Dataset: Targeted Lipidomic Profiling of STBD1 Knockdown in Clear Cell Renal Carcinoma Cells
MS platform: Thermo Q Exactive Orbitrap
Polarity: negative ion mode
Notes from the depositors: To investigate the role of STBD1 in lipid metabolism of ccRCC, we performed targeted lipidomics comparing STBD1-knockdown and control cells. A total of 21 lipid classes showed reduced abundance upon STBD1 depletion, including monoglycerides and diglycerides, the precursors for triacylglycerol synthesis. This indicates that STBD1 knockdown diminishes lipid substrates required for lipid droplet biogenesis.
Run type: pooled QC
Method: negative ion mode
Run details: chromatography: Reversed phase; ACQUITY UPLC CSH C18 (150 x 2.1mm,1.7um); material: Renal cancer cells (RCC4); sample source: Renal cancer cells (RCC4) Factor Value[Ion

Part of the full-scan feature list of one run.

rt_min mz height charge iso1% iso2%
0.03 338.8193 3.4e4 - - -
0.03 316.8150 2.3e4 - - -
0.03 211.0972 2.1e4 - - -
0.04 296.8512 2.7e4 - - -
0.04 216.8178 1.9e4 - - -
0.04 243.8371 2.6e4 - - -
0.04 240.9020 2.4e4 - - -
0.07 216.8766 1.1e5 - - -
0.07 222.9131 5.0e4 - - -
0.07 362.8755 3.6e4 - - -
0.07 275.8797 3.2e4 - - -
0.07 251.9823 2.6e4 - - -
0.07 386.8411 2.2e4 - - -
0.07 560.8748 2.0e4 - - -
0.07 214.8201 1.9e4 - - -
0.09 243.8991 3.5e4 - - -
0.09 580.6952 2.6e4 - - -
0.09 480.7744 2.1e4 - - -
0.09 319.7994 2.0e4 - - -
0.12 241.8390 2.7e4 - - -
0.12 424.8182 1.5e4 - - -
0.15 608.8087 2.4e4 - - -
0.15 406.8470 2.3e4 - - -
0.15 241.1444 1.8e4 - - -
0.15 737.6924 1.5e4 - - -
0.18 233.8080 2.6e4 - - -
0.18 231.8102 2.0e4 - - -
0.18 446.7683 1.8e4 - - -
0.20 267.7481 2.6e4 - - -
0.20 208.9730 2.4e4 - - -
0.20 591.7625 1.8e4 - - -
0.23 206.7887 3.1e4 - - -
0.23 208.7861 2.6e4 - - -
0.23 204.7912 2.4e4 - - -
0.23 411.8810 2.4e4 - - -
0.23 388.8740 2.3e4 - - -
0.23 205.9185 2.0e4 - - -
0.23 456.8614 1.9e4 - - -
0.23 511.8183 1.8e4 - - -
0.23 536.8047 1.7e4 - - -
0.26 393.8941 1.7e4 - - -
0.26 396.8913 1.7e4 - - -
0.26 377.8438 1.6e4 - - -
0.26 371.9009 1.6e4 - - -
0.26 542.8220 1.5e4 - - -
0.29 209.8335 1.2e5 - - -
0.29 219.8451 8.4e4 - - -
0.29 251.7869 6.0e4 - - -
0.29 221.8422 4.5e4 - - -
0.29 261.8160 4.1e4 - - -
0.29 213.8729 3.5e4 - - -
0.29 265.8511 3.2e4 - - -
0.29 259.8179 2.7e4 - - -
0.29 249.7891 2.4e4 - - -
0.29 203.8441 2.2e4 - - -
0.29 214.7827 1.8e4 - - -
0.31 219.8914 4.9e4 - - -
0.31 221.8885 4.5e4 - - -
0.31 248.9865 2.6e4 - - -
0.31 248.9839 1.9e4 - - -
0.34 329.8461 1.5e5 - - -
0.34 353.9268 1.1e5 - - -
0.34 331.8430 1.1e5 1 19 -
0.34 243.9530 8.7e4 - - -
0.34 241.7933 6.9e4 - - -
0.34 339.8748 6.2e4 - - -
0.34 235.8272 5.0e4 - - -
0.34 355.9240 4.5e4 - - -
0.34 206.8241 2.9e4 - - -
0.34 349.9037 2.6e4 - - -
0.34 341.8718 2.5e4 - - -
0.34 251.8221 2.1e4 - - -
0.34 237.8241 1.7e4 - - -
0.34 245.8559 1.6e4 - - -
0.34 201.8016 1.6e4 - - -
0.36 363.9557 5.1e4 - - -
0.36 349.8047 2.4e4 - - -
0.39 287.9036 1.9e5 1 23 -
0.39 467.9043 1.3e5 - - -
0.39 453.8523 1.1e5 1 32 -
0.39 343.8980 9.5e4 - - -
0.39 345.8951 6.1e4 - - -
0.39 365.7642 4.3e4 - - -
0.39 279.8721 3.0e4 - - -
0.39 465.9092 2.9e4 - - -
0.39 323.7292 2.5e4 - - -
0.39 229.9009 2.0e4 - - -
0.39 357.8337 2.0e4 - - -
0.42 469.9012 6.0e4 - - -
0.42 218.8248 4.8e4 - - -
0.42 271.9088 4.2e4 - - -
0.42 463.8806 3.4e4 - - -
0.42 257.9068 2.8e4 - - -
0.42 213.9184 2.3e4 - - -
0.42 445.9360 2.0e4 - - -
0.42 241.1807 2.0e4 - - -
0.42 356.9137 1.9e4 - - -
0.44 325.7240 1.5e5 - - -
0.44 303.8986 1.4e5 1 26 -
0.44 229.8614 6.7e4 - - -
0.44 477.9328 5.2e4 - - -
0.44 284.7895 4.2e4 - - -
0.44 301.9557 4.1e4 - - -
0.44 489.7704 3.2e4 - - -
0.44 471.3322 1.9e4 - - -
0.47 243.9135 1.1e5 - - -
0.47 219.8325 1.0e5 - - -
0.47 293.8698 6.7e4 - - -
0.47 455.8494 5.2e4 - - -
0.47 399.8863 5.1e4 - - -
0.47 591.9099 5.0e4 - - -
0.47 519.8011 3.6e4 - - -
0.47 311.2231 2.9e4 - - -
0.47 451.8574 2.9e4 - - -
0.47 260.9050 2.8e4 - - -
0.47 262.7754 2.8e4 - - -
0.47 316.8596 2.4e4 - - -
0.47 421.7397 2.1e4 - - -
0.47 328.7793 2.0e4 - - -
0.47 219.8247 1.7e4 - - -
0.47 241.9192 1.5e4 - - -
0.50 260.8990 1.2e5 - - -
0.50 446.8210 1.1e5 - - -
0.50 277.8748 8.7e4 1 31 -
0.50 359.8261 8.4e4 - - -
0.50 338.9459 7.9e4 - - -
0.50 274.8960 6.1e4 - - -
0.50 393.7950 4.8e4 - - -
0.50 383.8920 4.0e4 - - -
0.50 515.8063 3.7e4 - - -
0.50 577.8578 3.6e4 - - -
0.50 592.9111 3.5e4 - - -
0.50 217.8442 3.3e4 - - -
0.50 220.8327 3.0e4 - - -
0.50 543.7475 2.9e4 - - -
0.50 324.8939 2.8e4 - - -
0.50 315.7713 2.6e4 - - -
0.50 218.8491 1.6e4 - - -
0.50 214.1445 1.6e4 - - -
0.52 415.8815 1.9e5 1 35 -
0.52 297.7820 1.5e5 - - -
0.52 301.7754 1.1e5 1 17 -
0.52 298.7900 1.1e5 - - -
0.52 342.8312 6.7e4 - - -
0.52 221.8298 5.6e4 - - -
0.52 692.8343 4.7e4 1 43 -
0.52 365.7997 3.9e4 - - -
0.52 213.8513 3.7e4 - - -
0.52 229.8538 3.1e4 - - -
0.52 220.8220 2.7e4 - - -
0.52 371.8339 2.6e4 - - -
0.52 288.9336 2.5e4 - - -
0.52 322.7668 2.2e4 - - -
0.52 476.9151 2.1e4 - - -
0.52 245.8489 2.0e4 - - -
0.52 375.8285 2.0e4 - - -
0.52 367.7617 1.8e4 - - -
0.55 358.8262 1.9e5 - - -
0.55 312.8364 1.9e5 1 25 -
0.55 256.9062 1.9e5 - - -
0.55 283.7815 1.8e5 - - -
0.55 385.8862 1.3e5 1 39 -
0.55 228.8535 1.2e5 - - -
0.55 447.8173 1.1e5 1 24 -
0.55 216.8459 8.6e4 - - -
0.55 565.8344 7.2e4 1 39 -
0.55 426.8134 5.2e4 - - -
0.55 281.7872 4.3e4 - - -
0.55 267.7867 4.0e4 - - -
0.55 295.8670 3.4e4 - - -
0.55 258.8718 3.1e4 - - -
0.55 480.8577 2.9e4 - - -
0.55 400.7101 2.6e4 - - -
0.55 315.2542 2.6e4 - - -
0.55 343.8519 2.5e4 - - -
0.55 340.8596 2.5e4 - - -
0.55 556.8576 2.5e4 - - -
0.55 310.8419 2.2e4 - - -
0.55 236.1051 2.2e4 - - -
0.55 316.7791 2.0e4 - - -
0.58 222.8405 1.9e5 - - -
0.58 517.8011 1.3e5 - - -
0.58 327.7209 1.0e5 1 21 21
0.58 441.8285 8.9e4 1 41 -
0.58 518.8014 8.4e4 - - -
0.58 298.8935 8.3e4 - - -
0.58 244.8485 7.3e4 - - -
0.58 284.7818 7.1e4 - - -
0.58 302.7827 6.6e4 - - -
0.58 691.8351 5.9e4 - - -
0.58 203.8571 5.7e4 - - -
0.58 468.9047 4.7e4 - - -
0.58 356.8318 3.4e4 - - -
0.58 487.7730 3.3e4 - - -
0.58 326.7243 3.0e4 - - -
0.58 578.8575 3.0e4 - - -
0.58 485.8108 2.9e4 - - -
0.58 343.8316 2.9e4 - - -
0.58 399.7016 2.6e4 - - -
0.58 240.8901 2.5e4 - - -
0.58 202.9819 2.3e4 - - -
0.58 470.9004 2.1e4 - - -
0.58 419.7430 2.0e4 - - -
0.58 440.8655 1.9e4 - - -
0.58 500.7438 1.9e4 - - -
0.58 243.1966 1.5e4 - - -
0.60 248.9677 6.9e4 - - -
0.60 240.9112 3.8e4 - - -
0.60 226.9628 3.3e4 - - -
0.60 211.1337 3.1e4 - - -
0.60 363.7671 2.5e4 - - -
0.60 285.7895 1.8e4 - - -
0.63 374.8937 3.6e4 - - -
0.63 215.8168 3.0e4 - - -
0.63 256.8741 2.9e4 - - -
0.63 427.8135 2.3e4 - - -
0.63 302.8074 2.2e4 - - -
0.63 257.8567 2.1e4 - - -
0.63 301.9042 1.6e4 - - -
0.66 327.8886 6.1e4 - - -
0.66 400.9387 5.2e4 1 38 -
0.66 213.8190 3.8e4 - - -
0.66 442.8813 3.2e4 - - -
0.66 237.8172 2.5e4 - - -
0.66 200.8437 2.3e4 - - -
0.66 408.9280 2.3e4 - - -
0.68 319.7708 3.3e4 - - -
0.71 249.9703 6.2e4 - - -
0.76 341.1089 1.9e5 - - -
0.76 216.9338 1.2e5 - - -
0.76 205.0825 1.2e5 - - -
0.79 254.1248 1.3e5 - - -
0.79 289.1016 1.2e5 - - -
0.79 350.0723 9.9e4 - - -
0.79 300.0478 8.5e4 - - -
0.79 234.9563 6.5e4 - - -
0.81 428.9616 1.7e5 - - -
0.81 217.0522 1.7e5 - - -
0.81 243.1713 1.3e5 - - -
0.81 328.0590 9.8e4 - - -
0.81 216.0682 9.7e4 - - -
0.81 498.2281 8.7e4 - - -
0.81 219.0684 8.4e4 - - -
0.84 297.1347 1.9e5 - - -
0.84 552.8586 1.1e5 - - -
0.84 307.1125 1.1e5 - - -
0.84 620.8462 1.1e5 - - -
0.84 251.9892 8.7e4 - - -
0.84 341.9408 5.6e4 - - -
0.84 271.9890 5.1e4 - - -
0.84 406.8547 4.0e4 - - -
0.86 484.8713 1.3e5 - - -
0.86 416.8837 9.7e4 - - -
0.86 286.9634 9.6e4 - - -
0.86 688.8333 7.7e4 - - -
0.86 241.9736 7.5e4 - - -
0.86 225.9574 5.4e4 - - -
0.86 840.7839 2.1e4 - - -
0.89 280.9087 5.0e4 - - -
0.89 369.2285 2.2e4 - - -
0.92 736.7571 3.5e4 - - -
0.92 339.1451 3.4e4 - - -
0.92 516.8191 3.3e4 - - -
0.94 223.0282 1.0e5 - - -
0.94 321.1282 8.6e4 1 22 -
0.94 242.9369 4.9e4 - - -
0.94 532.2342 4.5e4 - - -
0.94 342.1019 4.4e4 - - -
0.94 820.7180 1.9e4 - - -
0.94 281.1511 1.7e4 - - -
0.97 568.1414 1.9e5 1 40 -
0.97 297.0476 1.7e5 - - -
0.97 571.2224 1.3e5 1 32 -
0.97 511.2151 1.3e5 1 31 -
0.97 270.2077 1.1e5 - - -
0.97 253.1447 1.0e5 - - -
0.97 473.2831 1.0e5 1 34 -
0.97 500.8456 9.3e4 - - -
0.97 348.8962 8.9e4 - - -
0.97 410.2221 8.4e4 - - -
0.97 227.1288 8.0e4 - - -
0.97 329.2338 6.6e4 - - -
0.97 241.1446 6.0e4 - - -
0.97 353.2338 4.7e4 - - -
0.97 373.0457 4.7e4 - - -
0.97 692.1228 4.7e4 - - -
0.97 295.1555 4.6e4 - - -
0.97 325.2177 4.6e4 1 30 75
0.97 258.1825 3.7e4 - - -
0.97 257.1396 3.5e4 - - -
0.97 490.8163 3.3e4 - - -
0.97 255.1604 3.2e4 - - -
0.97 600.7808 2.9e4 - - -
0.97 269.1317 2.7e4 - - -
0.97 221.0819 2.5e4 - - -
0.97 642.7652 2.5e4 - - -
0.97 207.1388 2.4e4 - - -
0.97 277.1448 2.4e4 - - -
0.97 343.2130 2.4e4 - - -
0.97 211.0973 2.4e4 - - -
0.97 423.2759 2.4e4 - - -
0.97 315.1815 2.2e4 - - -
0.97 271.0284 2.1e4 - - -
0.97 502.8428 2.1e4 - - -
0.97 410.8657 2.1e4 - - -
0.97 256.1920 1.8e4 - - -
0.97 367.2647 1.7e4 - - -
0.97 546.8408 1.6e4 - - -
0.97 217.1446 1.5e4 - - -
1.00 834.3917 1.9e5 - - -
1.00 333.1357 1.6e5 - - -
1.00 308.1906 1.4e5 - - -
1.00 395.2442 1.4e5 1 27 -
1.00 570.1208 1.3e5 1 41 -
1.00 297.1532 1.2e5 - - -
1.00 352.2165 1.2e5 - - -
1.00 475.1978 1.1e5 - - -
1.00 960.3011 1.0e5 1 60 -
1.00 511.1278 9.7e4 - - -
1.00 209.1545 9.6e4 - - -
1.00 529.1176 9.5e4 - - -
1.00 243.1602 9.3e4 - - -
1.00 903.3761 8.5e4 1 68 -
1.00 236.0151 8.3e4 - - -
1.00 313.2389 7.8e4 1 22 -
1.00 285.2073 7.5e4 - - -
1.00 548.0912 7.4e4 - - -
1.00 223.1339 7.2e4 - - -
1.00 351.2181 7.1e4 - - -
1.00 311.2022 7.1e4 - - -
1.00 892.3142 7.1e4 1 79 -
1.00 229.1444 6.8e4 - - -
1.00 355.0895 6.7e4 - - -
1.00 512.1147 6.6e4 - - -
1.00 339.2181 6.3e4 - - -
1.00 432.8577 6.0e4 3 57 -
1.00 377.2338 5.9e4 - - -
1.00 448.3075 5.1e4 - - -
1.00 375.2182 5.1e4 - - -
1.00 299.0268 4.7e4 - - -
1.00 311.2232 4.5e4 - - -
1.00 322.8936 4.2e4 - - -
1.00 542.8302 4.1e4 - - -
1.00 225.0075 4.1e4 - - -
1.00 359.2232 4.1e4 - - -
1.00 379.2492 4.0e4 - - -
1.00 325.2023 3.9e4 - - -
1.00 323.2233 3.9e4 - - -
1.00 626.7910 3.9e4 - - -
1.00 355.2495 3.9e4 - - -
1.00 396.8915 3.8e4 - - -
1.00 267.1606 3.8e4 - - -
1.00 558.8035 3.8e4 - - -
1.00 364.8702 3.5e4 - - -
1.00 287.2232 3.4e4 - - -
1.00 412.8656 3.3e4 - - -
1.00 335.2232 3.1e4 - - -
1.00 233.1546 3.1e4 - - -
1.00 405.2654 3.0e4 - - -
1.00 361.2392 2.9e4 - - -
1.00 207.1024 2.7e4 - - -
1.00 269.1395 2.6e4 - - -
1.00 235.1338 2.5e4 - - -
1.00 471.9255 2.4e4 - - -
1.00 403.9387 2.4e4 - - -
1.00 222.0495 2.4e4 - - -
1.00 338.8676 2.1e4 - - -
1.00 209.1181 2.1e4 - - -
1.00 530.8642 1.9e4 - - -
1.00 297.1712 1.9e4 - - -
1.00 323.0292 1.9e4 - - -
1.00 281.1759 1.8e4 - - -
1.00 225.1494 1.7e4 - - -
1.00 299.2229 1.7e4 - - -
1.00 710.7521 1.7e4 - - -
1.00 225.9863 1.7e4 - - -
1.00 207.9310 1.6e4 - - -
1.00 462.8757 1.5e4 - - -
1.02 421.1559 1.9e5 - - -
1.02 372.1851 1.7e5 - - -
1.02 342.8626 1.5e5 1 23 -
1.02 220.1466 1.4e5 - - -
1.02 361.1635 1.3e5 - - -
1.02 626.1069 6.1e4 - - -
1.02 310.9245 5.0e4 - - -
1.02 211.1338 4.3e4 - - -
1.02 355.1586 4.0e4 - - -
1.02 306.9195 3.8e4 - - -
1.02 242.9435 3.5e4 - - -
1.02 328.9040 3.2e4 - - -
1.02 538.0620 3.1e4 - - -
1.02 269.1762 2.6e4 - - -
1.02 383.9828 2.5e4 - - -
1.02 307.1578 2.4e4 - - -
1.02 447.0646 2.3e4 - - -
1.02 243.1966 2.3e4 - - -
1.02 289.1299 2.1e4 - - -
1.02 297.2075 1.8e4 - - -
1.02 338.1977 1.8e4 - - -
1.02 241.1809 1.8e4 - - -
